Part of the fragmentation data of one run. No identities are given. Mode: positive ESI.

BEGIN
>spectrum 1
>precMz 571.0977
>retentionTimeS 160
Mass & relative abundance \\
226.0265 & 4 \\
279.0919 & 6 \\
293.0130 & 16 \\
301.0735 & 100 \\
302.0767 & 17 \\
303.0701 & 5 \\
END

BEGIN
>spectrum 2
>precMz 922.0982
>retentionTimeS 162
Mass & relative abundance \\
124.0857 & 11 \\
158.9657 & 11 \\
220.9366 & 13 \\
301.0734 & 100 \\
302.0946 & 10 \\
323.0631 & 21 \\
377.8985 & 14 \\
412.9494 & 10 \\
477.0878 & 13 \\
507.9860 & 12 \\
540.8782 & 11 \\
549.8261 & 13 \\
570.9310 & 10 \\
623.6390 & 11 \\
631.4117 & 11 \\
643.9608 & 13 \\
645.0742 & 12 \\
654.0022 & 9 \\
667.0011 & 9 \\
760.8400 & 12 \\
780.0210 & 12 \\
914.9849 & 13 \\
END

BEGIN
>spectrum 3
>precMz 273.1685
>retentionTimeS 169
Mass & relative abundance \\
84.9582 & 9 \\
92.0505 & 32 \\
93.0529 & 6 \\
99.9876 & 15 \\
102.9700 & 8 \\
108.0428 & 43 \\
116.0285 & 10 \\
142.9224 & 7 \\
150.9384 & 7 \\
156.0126 & 9 \\
170.0179 & 7 \\
182.9339 & 11 \\
182.9754 & 6 \\
184.9450 & 7 \\
187.9001 & 8 \\
202.9001 & 7 \\
207.0329 & 5 \\
209.0703 & 7 \\
210.9258 & 6 \\
211.1394 & 6 \\
252.9422 & 6 \\
273.1688 & 100 \\
END

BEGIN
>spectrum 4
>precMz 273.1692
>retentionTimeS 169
Mass & relative abundance \\
81.9599 & 8 \\
84.9598 & 29 \\
92.0504 & 13 \\
95.0504 & 10 \\
99.9864 & 16 \\
108.0455 & 54 \\
110.0622 & 11 \\
127.0748 & 8 \\
140.9504 & 10 \\
154.0182 & 9 \\
156.0107 & 15 \\
158.9271 & 7 \\
162.0570 & 11 \\
190.1011 & 14 \\
191.9929 & 7 \\
201.0391 & 10 \\
201.8828 & 9 \\
207.7591 & 9 \\
271.1185 & 9 \\
271.1416 & 11 \\
271.3213 & 10 \\
273.1652 & 100 \\
END

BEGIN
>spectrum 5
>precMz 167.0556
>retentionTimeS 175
Mass & relative abundance \\
84.9603 & 100 \\
85.9629 & 9 \\
96.9836 & 8 \\
100.9533 & 5 \\
101.0289 & 9 \\
103.0529 & 22 \\
105.0453 & 9 \\
110.9433 & 8 \\
119.9623 & 7 \\
120.0813 & 12 \\
120.9837 & 7 \\
121.0680 & 6 \\
122.9479 & 4 \\
125.9810 & 5 \\
134.9966 & 6 \\
151.0242 & 14 \\
END

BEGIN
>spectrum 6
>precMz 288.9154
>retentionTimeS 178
Mass & relative abundance \\
80.9479 & 11 \\
92.0495 & 50 \\
93.0557 & 9 \\
108.0470 & 100 \\
109.0481 & 32 \\
132.0134 & 29 \\
151.0032 & 10 \\
156.0109 & 59 \\
156.1455 & 15 \\
156.8878 & 9 \\
158.0035 & 19 \\
160.0106 & 12 \\
181.9505 & 10 \\
191.9431 & 12 \\
200.0486 & 9 \\
215.0297 & 10 \\
227.8842 & 9 \\
227.9531 & 8 \\
230.9261 & 9 \\
245.0682 & 12 \\
246.9216 & 8 \\
262.1127 & 9 \\
END

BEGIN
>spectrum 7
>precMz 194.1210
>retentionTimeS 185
Mass & relative abundance \\
77.9413 & 5 \\
81.0728 & 6 \\
84.9622 & 8 \\
90.9049 & 5 \\
96.0492 & 5 \\
104.9514 & 5 \\
107.0499 & 61 \\
110.9118 & 5 \\
124.1091 & 4 \\
135.0430 & 100 \\
149.0333 & 8 \\
152.9333 & 5 \\
153.0663 & 6 \\
167.9942 & 5 \\
171.0484 & 6 \\
175.9351 & 6 \\
177.0984 & 6 \\
184.9221 & 5 \\
190.9285 & 4 \\
194.1181 & 11 \\
END

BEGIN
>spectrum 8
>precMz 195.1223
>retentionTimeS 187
Mass & relative abundance \\
85.9447 & 7 \\
95.0624 & 8 \\
98.0609 & 9 \\
99.0225 & 8 \\
107.0505 & 29 \\
107.0833 & 5 \\
135.0437 & 100 \\
136.0476 & 16 \\
149.0582 & 6 \\
156.9601 & 8 \\
174.9574 & 8 \\
183.9330 & 7 \\
END

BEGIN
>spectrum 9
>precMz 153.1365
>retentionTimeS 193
Mass & relative abundance \\
79.0550 & 12 \\
90.0332 & 11 \\
92.9043 & 9 \\
96.0799 & 8 \\
108.0456 & 12 \\
109.0119 & 11 \\
114.9439 & 8 \\
118.9182 & 9 \\
124.0061 & 9 \\
125.1088 & 11 \\
153.1392 & 100 \\
END

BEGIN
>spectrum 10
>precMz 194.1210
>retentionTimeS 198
Mass & relative abundance \\
77.0410 & 5 \\
92.9489 & 4 \\
96.9931 & 6 \\
98.9755 & 9 \\
107.0494 & 34 \\
135.0439 & 100 \\
162.9016 & 4 \\
175.0288 & 6 \\
194.1225 & 11 \\
END

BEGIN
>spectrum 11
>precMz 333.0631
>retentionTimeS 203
Mass & relative abundance \\
145.0142 & 6 \\
158.9304 & 4 \\
162.9216 & 10 \\
167.0164 & 9 \\
206.9274 & 7 \\
209.8952 & 5 \\
217.1033 & 8 \\
222.8908 & 4 \\
224.8126 & 7 \\
225.9628 & 7 \\
230.0439 & 6 \\
237.9335 & 6 \\
249.0028 & 7 \\
256.0852 & 7 \\
297.9489 & 4 \\
303.0789 & 5 \\
333.0640 & 100 \\
END

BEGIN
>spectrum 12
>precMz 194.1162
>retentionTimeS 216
Mass & relative abundance \\
83.9400 & 6 \\
84.9382 & 5 \\
90.9027 & 5 \\
91.0526 & 7 \\
92.8999 & 5 \\
97.9870 & 7 \\
105.0451 & 12 \\
107.0487 & 46 \\
108.0507 & 8 \\
109.0745 & 5 \\
118.9419 & 5 \\
129.0292 & 7 \\
130.0692 & 8 \\
135.0440 & 100 \\
136.0522 & 20 \\
149.0147 & 6 \\
149.0589 & 5 \\
166.1141 & 7 \\
171.0022 & 4 \\
171.0521 & 7 \\
194.1142 & 15 \\
END

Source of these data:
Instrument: maXis
Run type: pooled QC
Method: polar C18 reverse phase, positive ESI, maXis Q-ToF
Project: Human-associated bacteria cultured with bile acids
